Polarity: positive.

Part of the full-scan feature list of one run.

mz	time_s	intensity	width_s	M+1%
207.136	240	4.2e2	3	21
1343.308	249	5.6e2	4	70
172.098	249	1.5e2	3	-
595.150	255	9.4e2	4	33
596.151	255	2.7e2	4	30
340.157	256	1.7e2	4	-
236.180	260	5.7e2	4	-
235.621	260	1.6e2	2	-
510.148	263	3.1e2	3	28
443.288	264	1.6e2	3	26
399.115	266	3.2e2	3	-
237.068	266	3.0e2	3	19
160.076	267	3.0e2	4	15
207.138	273	2.1e2	4	15
579.154	276	1.7e3	3	34
433.102	276	9.0e2	4	23
503.177	279	1.8e2	4	29
436.172	287	4.2e2	3	25
441.129	287	3.8e2	5	26
472.055	287	2.1e2	3	50
155.070	287	1.7e2	4	10
450.188	287	1.7e2	4	-
457.102	287	1.5e2	4	-
705.105	292	3.1e2	5	-
527.160	292	1.9e2	2	26
207.049	292	1.6e3	3	-
1075.127	292	1.1e3	4	49
340.071	292	8.0e2	4	-
1415.199	292	6.0e2	3	62
208.072	292	5.8e2	5	20
1045.168	292	5.4e2	4	44
698.171	292	4.8e2	3	36
341.079	292	4.7e2	4	-
323.071	292	3.7e2	4	20
1074.120	292	3.6e2	4	-
358.107	292	3.4e2	4	-
225.075	292	3.3e2	4	21
175.038	292	3.0e2	4	13
703.126	292	2.6e2	4	37
679.130	292	1.9e2	4	60
737.066	292	1.8e2	4	-
681.142	292	1.7e2	3	40
392.034	292	1.6e2	6	-
647.105	293	1.6e3	4	33
735.063	293	6.8e2	4	-
207.413	293	4.2e2	3	-
207.479	293	3.2e2	3	-
325.053	293	2.5e2	5	23
512.192	293	1.7e2	4	29
517.121	293	1.7e2	4	31
1385.245	293	1.6e2	4	70
469.170	295	1.6e2	4	32
379.036	297	1.6e2	5	21
365.038	297	1.5e2	7	-
207.054	297	1.4e3	5	-
735.062	297	8.2e2	3	35
358.107	297	7.0e2	4	19
734.057	297	4.1e2	4	-
705.104	297	3.5e2	4	35
698.172	297	2.3e2	4	36
436.019	297	2.1e2	5	27
435.016	298	3.4e2	5	-
394.999	298	2.8e2	6	24
363.062	298	1.6e2	3	-
575.159	325	1.0e3	5	39
202.127	341	1.6e2	5	15
369.112	343	2.5e2	6	27
451.069	353	4.3e2	7	29
236.111	353	1.1e3	7	18
398.159	353	7.7e2	6	24
532.030	353	2.9e2	7	27
875.256	353	2.1e2	5	40
138.128	354	2.3e2	6	-
218.103	354	1.6e2	6	-
158.962	505	3.0e2	361	-
404.199	536	3.4e2	7	24
790.356	536	2.4e2	5	48
105.070	536	2.2e2	11	-
387.170	536	1.6e3	16	33
418.214	537	3.1e2	33	29
404.201	541	1.8e2	12	-
637.288	882	2.0e2	10	48
270.278	892	1.5e2	14	-
282.276	897	4.5e2	14	-
482.456	899	2.0e2	7	-
778.491	900	1.6e2	19	54
761.464	900	2.0e2	16	46
599.422	901	1.7e2	19	-
623.266	904	3.0e2	6	30
508.478	904	2.1e2	3	-
987.573	904	1.5e2	9	-
986.573	906	2.6e2	9	-
621.254	906	3.1e3	10	39
452.409	906	1.6e2	46	-
620.247	907	1.1e3	11	-
796.498	907	7.2e2	8	51
801.454	907	1.7e2	9	56
468.440	911	2.3e2	30	-
538.519	911	1.6e2	6	-
528.420	911	1.6e2	9	-
139.989	914	3.1e2	56	-
141.986	914	1.6e2	30	-
478.430	914	1.8e2	29	-
480.443	915	2.5e2	75	-
468.440	915	2.2e2	29	-
492.444	916	2.3e2	95	-
182.965	917	1.7e2	77	-
528.416	917	1.7e2	36	-
100.509	918	3.0e2	48	-
111.017	918	9.3e2	130	-
184.987	918	2.8e2	77	-
143.962	919	1.8e2	58	-
112.016	919	5.4e2	59	-
796.497	919	3.5e2	8	50
482.455	919	2.9e2	30	-
570.469	919	1.9e2	11	-
593.262	920	6.2e2	9	40
466.428	920	2.1e2	53	-
484.382	920	1.6e2	6	-
478.428	921	1.8e2	10	-
494.459	923	3.0e2	94	-
811.517	924	2.6e2	7	-
452.405	924	1.6e2	25	-
815.471	925	1.9e2	7	51
810.511	926	5.0e2	7	-
111.523	927	1.9e2	52	-
535.493	927	1.8e2	16	-
496.473	927	3.2e2	77	-
532.474	928	2.4e2	32	-
518.457	928	2.2e2	98	-
504.443	928	1.8e2	71	-
588.532	928	1.8e2	18	-
620.594	928	1.6e2	8	-
440.355	929	1.6e2	5	-
606.570	930	2.0e2	4	-
466.427	930	2.0e2	15	-
509.475	932	1.6e2	30	-
512.505	932	2.2e2	28	-
528.413	934	2.0e2	21	-
620.588	934	1.6e2	5	-
506.460	935	2.9e2	87	-
523.492	935	1.8e2	29	-
482.448	935	3.1e2	15	-
544.474	935	1.8e2	22	-
535.494	936	1.7e2	7	-
510.489	936	3.5e2	75	-
810.511	936	1.7e2	7	63
565.537	936	1.6e2	20	-
508.474	937	3.7e2	85	-
484.475	937	1.8e2	66	-
523.489	937	2.1e2	30	-
549.501	938	1.9e2	3	-
582.580	938	1.5e2	15	44
606.579	938	2.0e2	42	-
338.337	938	1.6e2	13	32
468.444	939	1.8e2	8	-
600.522	939	1.8e2	5	-
558.488	939	1.6e2	24	-
521.475	939	1.5e2	15	-
572.495	939	2.0e2	5	-
520.474	942	3.3e2	78	-
546.489	942	2.6e2	78	-
669.276	943	1.7e2	7	-
558.488	943	1.8e2	48	-
525.508	943	1.6e2	20	-
478.425	943	1.6e2	118	-
534.490	944	3.4e2	69	-
532.473	944	2.5e2	25	-
522.490	945	4.0e2	69	-
606.581	945	2.2e2	9	-
537.505	945	2.1e2	59	-
468.436	945	1.8e2	6	44
526.520	946	2.6e2	59	-
512.504	946	2.1e2	29	37
550.518	946	4.2e2	151	-
524.504	946	3.8e2	79	-
577.536	946	1.9e2	30	-
511.491	946	1.7e2	62	-
556.452	946	1.6e2	12	-
560.502	947	2.8e2	106	-
588.533	947	2.6e2	78	-
482.456	947	2.4e2	17	-
536.503	947	4.0e2	156	-
811.475	947	1.9e2	5	56
509.475	947	1.7e2	32	-
521.472	947	1.6e2	23	-
806.517	948	3.0e2	6	47
600.527	948	2.0e2	24	-
535.488	948	1.9e2	40	-
579.546	948	1.8e2	6	-
598.529	948	1.6e2	5	-
507.459	948	1.6e2	82	-
564.533	948	4.0e2	139	-
627.458	948	1.9e2	4	-
789.495	949	1.7e2	6	-
561.504	949	1.6e2	19	-
548.502	949	3.7e2	159	57
395.214	949	2.0e2	9	-
466.422	949	1.8e2	56	-
572.482	950	2.6e2	3	-
538.519	950	4.0e2	77	-
551.521	950	2.1e2	24	-
530.455	950	1.8e2	32	-
408.922	950	1.6e2	9	-
490.426	950	1.6e2	54	-
824.528	951	8.8e2	5	47
562.517	951	3.7e2	150	51
829.483	951	2.5e2	6	59
614.508	951	2.5e2	7	-
570.462	951	2.3e2	55	-
553.536	951	1.8e2	46	-
504.443	951	1.6e2	22	-
558.482	951	1.6e2	4	-
576.534	952	3.4e2	76	-
551.517	952	2.1e2	44	-
567.546	952	1.7e2	9	-
529.405	952	1.6e2	3	-
498.486	952	2.0e2	14	-
574.518	954	2.7e2	46	57
540.533	954	2.7e2	75	-
532.468	954	2.5e2	49	-
606.574	954	2.5e2	4	-
636.615	954	1.7e2	31	-
544.472	954	1.6e2	12	-
531.409	955	3.0e2	12	-
620.593	955	2.2e2	26	-
539.521	955	1.7e2	44	-
565.538	955	2.2e2	20	-
552.535	956	3.7e2	69	-
554.548	956	2.8e2	60	-
579.545	956	2.1e2	6	-
525.504	956	1.7e2	15	-
648.620	956	1.6e2	51	-
568.563	957	2.5e2	50	-
577.531	957	2.0e2	10	-
567.554	957	1.7e2	3	-
284.292	957	2.4e2	8	-
582.569	958	1.6e2	4	-
566.549	958	3.7e2	62	-
608.590	959	2.2e2	43	51
623.271	959	1.6e2	7	-
620.592	960	2.2e2	47	-
608.595	960	2.0e2	8	-
526.418	960	1.6e2	20	-
578.549	960	3.7e2	77	-
586.511	960	2.0e2	14	-
593.567	961	1.6e2	5	-
310.302	961	1.2e3	6	-
311.311	961	3.4e2	7	19
454.387	961	2.1e2	4	-
616.562	962	2.0e2	31	-
636.624	963	1.7e2	15	-
602.547	964	2.3e2	51	-
498.490	964	1.7e2	37	-
567.550	964	1.6e2	35	-
580.563	964	3.0e2	87	-
565.535	965	1.9e2	23	-
482.456	965	1.8e2	5	-
610.603	965	1.6e2	21	-
590.547	965	3.2e2	144	-
574.512	965	2.4e2	3	-
600.508	965	2.0e2	12	-
616.557	965	1.8e2	13	-
582.570	965	1.8e2	4	-
542.435	966	1.6e2	10	-
534.486	967	2.8e2	99	-
634.603	967	1.9e2	14	-
646.606	967	1.6e2	62	-
531.421	968	1.5e2	6	-
570.455	968	2.1e2	6	-
523.489	968	1.5e2	10	-
618.577	969	2.3e2	53	-
579.552	969	1.9e2	62	-
604.563	969	2.7e2	94	-
838.545	970	2.4e2	5	63
480.437	970	1.7e2	27	-
549.498	970	1.7e2	26	-
644.588	970	1.6e2	37	52
574.515	971	2.3e2	6	-
336.320	971	3.9e2	6	25
622.604	972	2.1e2	31	-
581.564	972	1.6e2	55	-
521.467	972	1.6e2	36	-
454.371	972	1.5e2	6	-
632.591	973	1.8e2	60	-
482.449	974	2.0e2	4	-
614.473	974	1.7e2	9	-
600.521	974	1.7e2	9	-
401.282	974	1.5e2	41	26
553.531	974	1.5e2	4	-
582.575	974	2.0e2	40	-
593.562	974	1.7e2	17	-
591.548	974	1.7e2	23	-
537.505	975	1.6e2	13	-
480.434	976	1.9e2	4	-
628.179	976	1.9e2	5	-
608.600	976	1.8e2	2	-
574.512	977	2.2e2	9	53
606.578	977	3.1e2	42	-
671.253	978	2.3e2	5	55
608.275	979	6.8e3	6	-
606.267	979	2.0e3	8	-
609.288	979	1.7e3	6	20
607.986	979	1.0e3	3	-
639.266	979	8.3e2	5	44
607.865	979	7.4e2	3	-
623.272	979	3.5e2	5	39
622.264	979	2.7e2	4	-
1235.520	979	2.3e2	4	82
673.270	979	2.3e2	5	44
689.264	979	1.6e2	5	41
1213.540	979	5.7e3	4	71
655.261	979	8.3e2	5	44
1212.527	979	6.5e2	5	-
1261.521	979	2.0e2	4	82
1229.530	979	1.8e2	4	79
610.544	979	1.6e2	3	-
607.236	980	8.1e3	3	-
582.582	981	2.0e2	5	-
876.635	982	1.9e2	8	50
526.422	982	1.7e2	6	-
926.557	982	2.9e2	5	56
605.561	982	1.6e2	23	-
577.525	982	1.6e2	7	-
926.566	983	2.8e2	5	58
482.425	984	2.4e2	28	-
565.529	984	1.8e2	13	-
832.611	984	2.3e2	7	57
468.406	985	2.1e2	6	-
618.574	985	2.1e2	7	-
648.614	985	1.5e2	4	-
546.486	986	1.8e2	32	-
586.504	986	1.6e2	5	-
788.586	986	3.2e2	8	-
535.473	986	1.6e2	4	-
793.538	987	1.7e2	6	-
582.573	988	2.1e2	13	45
636.610	988	1.7e2	4	-
789.591	988	1.6e2	7	-
744.560	989	3.8e2	8	47
526.418	989	1.8e2	16	-
537.495	989	1.7e2	16	-
572.461	990	2.3e2	4	-
101.070	990	4.1e2	123	-
447.312	990	2.9e2	4	-
702.527	990	1.6e2	40	-
628.540	990	1.6e2	7	-
700.541	991	4.6e2	6	46
632.587	991	2.0e2	18	-
579.547	991	1.7e2	11	-
656.521	992	4.6e2	6	48
574.512	992	2.0e2	8	-
600.515	992	1.9e2	3	-
593.556	992	1.7e2	15	-
612.495	994	4.2e2	8	49
614.503	994	2.6e2	14	-
542.436	994	1.7e2	3	-
610.168	994	1.4e3	9	60
670.563	994	1.5e2	8	-
667.181	995	5.5e2	4	-
668.186	995	4.6e2	4	-
669.183	995	3.8e2	4	67
624.185	995	2.1e2	9	-
630.566	995	1.7e2	6	-
496.463	995	1.8e2	8	-
568.468	996	4.0e2	5	48
524.464	997	4.1e2	2	-
480.425	998	2.3e2	14	-
572.461	998	2.4e2	9	-
485.374	998	2.1e2	30	37
529.407	998	2.0e2	7	-
508.466	998	1.8e2	5	-
441.355	999	1.5e2	41	-
391.272	1000	1.8e3	4	-
392.281	1000	6.4e2	4	-
413.259	1000	5.4e2	5	28
279.157	1000	2.5e2	4	-
803.520	1000	2.3e2	4	57
149.023	1000	5.4e2	4	10
167.034	1000	1.6e2	4	-
371.306	1002	2.7e2	4	-
591.543	1002	1.5e2	29	-
656.550	1003	1.8e2	6	-
568.567	1003	1.7e2	3	-
586.492	1004	1.8e2	5	-
551.509	1004	1.6e2	7	-
612.509	1004	1.9e2	11	-
618.579	1005	2.1e2	4	-
565.532	1005	1.6e2	12	-
573.462	1005	1.8e2	5	-
615.501	1008	1.7e2	6	-
526.421	1008	1.8e2	16	-
605.559	1008	1.7e2	15	-
593.558	1008	1.6e2	21	-
454.379	1009	2.0e2	7	-
588.525	1009	1.9e2	5	-
468.406	1009	1.9e2	7	-
628.539	1009	1.7e2	14	-
614.504	1010	2.7e2	16	-
440.355	1011	2.4e2	78	-
